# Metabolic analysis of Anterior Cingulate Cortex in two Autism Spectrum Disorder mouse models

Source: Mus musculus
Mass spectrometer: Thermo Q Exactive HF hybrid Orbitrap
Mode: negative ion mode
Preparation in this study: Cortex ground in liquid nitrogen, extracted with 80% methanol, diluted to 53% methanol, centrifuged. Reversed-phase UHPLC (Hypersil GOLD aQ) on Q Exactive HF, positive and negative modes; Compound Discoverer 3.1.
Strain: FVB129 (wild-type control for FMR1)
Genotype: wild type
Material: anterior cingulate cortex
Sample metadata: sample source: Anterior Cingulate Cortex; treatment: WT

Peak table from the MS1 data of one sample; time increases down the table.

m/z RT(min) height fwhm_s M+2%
592.363 14.75 4.9e5 5 -
774.570 14.75 4.7e5 5 -
740.437 14.75 4.7e5 5 -
518.289 14.75 3.7e5 9 -
215.010 14.75 3.1e5 9 -
605.428 14.75 2.2e5 8 -
287.222 14.75 2.0e5 7 -
117.925 14.75 1.7e5 6 -
698.424 14.75 1.5e5 6 -
118.927 14.75 1.3e5 9 -
604.363 14.76 9.3e5 8 -
578.311 14.76 3.6e5 4 -
720.410 14.76 2.9e5 7 -
346.247 14.76 2.5e5 7 -
610.427 14.76 2.1e5 8 -
152.019 14.76 2.0e5 7 -
606.342 14.76 1.9e5 7 -
375.236 14.78 3.2e5 7 -
564.331 14.78 3.0e5 6 -
200.859 14.78 2.9e5 11 -
152.996 14.78 2.6e5 7 -
556.327 14.78 2.6e5 5 -
177.056 14.78 2.4e5 10 -
688.350 14.78 2.3e5 5 -
550.316 14.78 2.3e5 6 -
639.224 14.78 2.1e5 4 -
129.056 14.78 1.8e5 6 -
144.033 14.78 1.6e5 5 -
680.379 14.78 1.5e5 5 -
652.347 14.78 1.4e5 4 -
115.926 14.78 1.3e5 4 -
435.253 14.79 1.1e6 15 -
1049.681 14.79 9.7e5 5 -
355.322 14.79 9.7e5 6 -
557.336 14.79 9.7e5 5 -
138.587 14.79 8.6e5 6 -
530.302 14.79 7.8e5 6 -
636.351 14.79 7.0e5 7 -
762.567 14.79 6.6e5 4 -
626.278 14.79 6.3e5 6 -
